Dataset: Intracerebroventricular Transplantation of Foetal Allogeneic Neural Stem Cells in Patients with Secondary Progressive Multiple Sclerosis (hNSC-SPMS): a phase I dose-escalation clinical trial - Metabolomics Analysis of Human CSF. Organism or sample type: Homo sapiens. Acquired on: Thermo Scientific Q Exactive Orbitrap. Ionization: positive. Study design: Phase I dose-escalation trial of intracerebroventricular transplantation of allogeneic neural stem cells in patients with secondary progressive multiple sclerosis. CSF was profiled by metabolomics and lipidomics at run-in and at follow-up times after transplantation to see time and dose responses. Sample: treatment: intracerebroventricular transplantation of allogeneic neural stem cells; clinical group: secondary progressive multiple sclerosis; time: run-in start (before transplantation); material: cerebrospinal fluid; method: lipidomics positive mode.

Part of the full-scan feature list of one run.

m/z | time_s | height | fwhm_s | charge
731.244 | 134 | 2.7e5 | 5 | -
685.187 | 134 | 2.4e5 | 4 | -
732.243 | 134 | 2.1e5 | 4 | -
686.187 | 134 | 2.0e5 | 4 | -
687.185 | 134 | 1.5e5 | 5 | -
244.103 | 134 | 6.0e4 | 18 | -
238.078 | 136 | 2.5e5 | 6 | -
506.087 | 136 | 1.8e5 | 12 | -
450.114 | 136 | 1.7e5 | 6 | -
696.097 | 136 | 1.3e5 | 11 | -
716.227 | 136 | 1.1e5 | 5 | -
510.186 | 136 | 7.9e4 | 6 | -
489.055 | 136 | 7.3e4 | 7 | -
239.076 | 137 | 2.0e5 | 9 | -
545.080 | 137 | 2.0e5 | 9 | 1
508.189 | 137 | 1.9e5 | 9 | -
181.071 | 137 | 1.6e5 | 7 | -
360.323 | 137 | 1.1e5 | 5 | -
412.093 | 137 | 5.3e4 | 6 | -
521.117 | 138 | 1.3e5 | 7 | 1
509.190 | 138 | 1.0e5 | 7 | -
228.196 | 138 | 9.6e4 | 115 | -
491.125 | 139 | 3.0e5 | 6 | -
561.098 | 139 | 2.8e5 | 7 | 1
432.068 | 139 | 2.4e5 | 7 | -
567.117 | 139 | 2.4e5 | 6 | -
382.044 | 139 | 2.3e5 | 11 | 1
507.157 | 139 | 2.2e5 | 9 | 1
462.147 | 139 | 2.1e5 | 11 | -
689.162 | 139 | 1.9e5 | 5 | -
419.085 | 139 | 1.9e5 | 7 | -
357.050 | 139 | 1.7e5 | 12 | -
627.161 | 139 | 1.7e5 | 6 | -
433.048 | 139 | 1.5e5 | 6 | -
709.146 | 139 | 1.4e5 | 10 | 1
433.083 | 139 | 1.4e5 | 10 | -
589.098 | 139 | 1.2e5 | 6 | -
450.165 | 139 | 1.2e5 | 7 | -
324.986 | 139 | 1.1e5 | 11 | -
583.082 | 139 | 8.1e4 | 6 | -
363.253 | 139 | 4.2e4 | 9 | -
605.178 | 141 | 3.0e5 | 7 | 1
695.095 | 141 | 2.9e5 | 9 | -
475.185 | 141 | 2.1e5 | 6 | -
344.976 | 141 | 1.9e5 | 6 | -
526.139 | 141 | 1.6e5 | 7 | -
415.341 | 141 | 1.4e5 | 6 | -
655.103 | 141 | 9.2e4 | 9 | -
656.104 | 141 | 6.5e4 | 5 | -
684.257 | 142 | 9.8e4 | 9 | -
392.109 | 142 | 9.4e4 | 12 | -
408.117 | 142 | 7.8e4 | 25 | -
610.182 | 142 | 5.4e4 | 9 | -
223.144 | 142 | 4.9e4 | 10 | -
628.635 | 143 | 1.6e5 | 9 | -
781.186 | 144 | 2.0e5 | 5 | 1
128.107 | 145 | 3.9e4 | 59 | -
310.310 | 147 | 2.0e5 | 9 | -
381.297 | 147 | 1.6e5 | 6 | -
482.405 | 147 | 4.5e4 | 45 | -
412.094 | 147 | 3.8e4 | 26 | -
597.115 | 148 | 1.2e5 | 28 | -
218.175 | 148 | 4.4e4 | 74 | -
655.168 | 149 | 1.0e5 | 8 | -
563.164 | 149 | 9.3e4 | 10 | -
209.128 | 149 | 4.4e4 | 11 | -
620.100 | 149 | 4.3e4 | 5 | -
579.105 | 151 | 2.8e5 | 10 | -
505.106 | 151 | 1.5e5 | 8 | 1
581.103 | 151 | 1.3e5 | 8 | -
526.095 | 151 | 1.1e5 | 6 | -
336.326 | 151 | 5.7e4 | 14 | -
536.165 | 151 | 5.5e4 | 11 | -
329.007 | 151 | 4.6e4 | 33 | -
241.026 | 151 | 3.1e4 | 71 | -
475.003 | 152 | 2.8e5 | 8 | 1
658.205 | 152 | 2.8e5 | 5 | 1
429.240 | 152 | 2.4e5 | 10 | 1
651.102 | 152 | 2.2e5 | 5 | 1
579.196 | 152 | 2.1e5 | 6 | 1
447.347 | 152 | 1.5e5 | 9 | 1
507.066 | 152 | 1.2e5 | 6 | 1
491.035 | 152 | 1.2e5 | 8 | -
803.542 | 152 | 1.0e5 | 5 | -
492.405 | 152 | 9.6e4 | 8 | -
700.251 | 152 | 9.2e4 | 6 | 1
454.293 | 152 | 8.9e4 | 10 | -
639.161 | 152 | 7.3e4 | 9 | -
840.156 | 152 | 7.0e4 | 13 | -
841.157 | 152 | 6.3e4 | 8 | 1
190.050 | 152 | 5.7e4 | 6 | -
464.373 | 152 | 5.4e4 | 9 | -
891.277 | 153 | 3.0e5 | 6 | -
686.186 | 153 | 2.2e5 | 9 | -
687.185 | 153 | 2.1e5 | 6 | -
251.128 | 153 | 1.2e5 | 22 | -
261.148 | 153 | 1.1e5 | 8 | -
651.144 | 153 | 8.9e4 | 6 | -
913.197 | 153 | 4.3e4 | 5 | -
259.190 | 154 | 6.8e4 | 9 | -
495.269 | 154 | 4.9e4 | 14 | -
273.167 | 154 | 3.3e4 | 63 | -
281.952 | 154 | 3.1e4 | 29 | -
282.279 | 156 | 2.7e4 | 18 | -
173.128 | 157 | 9.0e4 | 197 | -
508.190 | 157 | 7.7e4 | 19 | 1
672.218 | 157 | 4.5e4 | 16 | -
344.985 | 157 | 3.2e4 | 25 | -
729.187 | 158 | 6.2e4 | 5 | -
312.326 | 158 | 6.1e4 | 9 | -
206.175 | 158 | 3.1e4 | 56 | -
360.324 | 159 | 2.2e5 | 8 | 1
669.154 | 159 | 1.2e5 | 8 | 1
965.296 | 159 | 1.1e5 | 5 | 1
247.004 | 159 | 9.6e4 | 56 | -
321.315 | 159 | 9.5e4 | 9 | -
924.270 | 159 | 9.2e4 | 5 | 1
647.165 | 159 | 8.3e4 | 6 | -
670.243 | 159 | 7.7e4 | 8 | -
671.244 | 159 | 5.6e4 | 8 | -
396.395 | 159 | 3.5e4 | 13 | -
741.195 | 161 | 6.6e4 | 6 | -
368.425 | 161 | 4.8e4 | 13 | -
271.227 | 161 | 2.2e4 | 96 | -
202.144 | 161 | 2.0e4 | 17 | -
781.189 | 162 | 2.4e5 | 6 | 1
419.315 | 162 | 1.6e5 | 10 | 1
797.161 | 162 | 8.9e4 | 6 | 1
804.263 | 162 | 7.8e4 | 5 | -
805.265 | 162 | 7.5e4 | 6 | -
262.982 | 162 | 5.3e4 | 54 | -
441.297 | 162 | 4.0e4 | 8 | -
521.184 | 162 | 3.7e4 | 30 | -
780.190 | 163 | 1.3e5 | 9 | -
552.197 | 163 | 3.7e4 | 5 | -
168.113 | 163 | 2.9e4 | 51 | -
477.369 | 163 | 2.5e4 | 7 | -
167.118 | 163 | 2.1e4 | 51 | -
614.164 | 165 | 6.0e4 | 8 | -
366.373 | 166 | 1.2e5 | 12 | 1
745.153 | 166 | 5.7e4 | 10 | -
433.331 | 166 | 5.0e4 | 9 | -
746.153 | 166 | 4.8e4 | 12 | 1
768.136 | 166 | 3.5e4 | 7 | -
519.344 | 166 | 2.9e4 | 43 | -
1041.315 | 166 | 2.8e4 | 5 | -
148.133 | 166 | 2.7e4 | 40 | -
598.200 | 166 | 2.4e4 | 18 | -
277.176 | 166 | 2.2e4 | 8 | -
803.206 | 167 | 7.2e4 | 9 | 1
767.135 | 167 | 3.6e4 | 10 | -
247.167 | 167 | 3.4e4 | 70 | -
757.256 | 169 | 2.2e5 | 5 | 1
192.114 | 169 | 2.3e4 | 35 | -
214.144 | 169 | 2.1e4 | 33 | -
170.165 | 169 | 1.8e4 | 17 | -
913.197 | 170 | 8.8e4 | 8 | 1
912.197 | 170 | 8.7e4 | 9 | -
953.224 | 170 | 7.2e4 | 8 | 1
340.358 | 170 | 4.3e4 | 7 | -
188.128 | 170 | 2.4e4 | 78 | -
447.347 | 171 | 2.1e5 | 10 | 1
505.400 | 171 | 6.5e4 | 8 | -
469.329 | 171 | 3.6e4 | 9 | -
261.131 | 171 | 3.0e4 | 63 | -
425.363 | 172 | 3.0e4 | 5 | -
686.183 | 174 | 8.4e4 | 9 | -
685.186 | 174 | 7.7e4 | 8 | -
473.265 | 174 | 6.4e4 | 71 | -
563.075 | 174 | 3.1e4 | 5 | -
461.362 | 174 | 2.5e4 | 5 | -
452.395 | 174 | 1.9e4 | 12 | -
965.297 | 175 | 1.9e5 | 5 | 1
924.270 | 175 | 1.5e5 | 5 | 1
595.137 | 175 | 1.2e5 | 9 | -
707.169 | 175 | 5.2e4 | 8 | 1
597.135 | 175 | 4.8e4 | 8 | -
656.195 | 175 | 3.7e4 | 7 | -
721.507 | 176 | 2.2e5 | 8 | 1
221.087 | 176 | 3.9e4 | 56 | -
202.129 | 176 | 3.7e4 | 43 | -
751.562 | 176 | 3.4e4 | 8 | -
227.201 | 176 | 2.4e4 | 38 | -
570.458 | 176 | 2.1e4 | 22 | -
201.160 | 176 | 1.8e4 | 31 | -
245.141 | 178 | 1.2e5 | 79 | 1
244.103 | 178 | 6.3e4 | 52 | -
782.569 | 178 | 4.1e4 | 5 | -
219.144 | 178 | 2.7e4 | 37 | -
368.072 | 178 | 2.0e4 | 16 | -
852.229 | 179 | 9.9e4 | 7 | -
893.257 | 179 | 9.0e4 | 7 | 1
853.231 | 179 | 8.6e4 | 7 | 1
199.076 | 179 | 4.3e4 | 60 | -
394.346 | 179 | 3.9e4 | 7 | -
203.077 | 179 | 3.0e4 | 34 | -
237.185 | 179 | 1.5e4 | 13 | -
347.122 | 180 | 6.2e4 | 31 | -
260.081 | 180 | 4.7e4 | 46 | -
383.048 | 180 | 4.4e4 | 34 | -
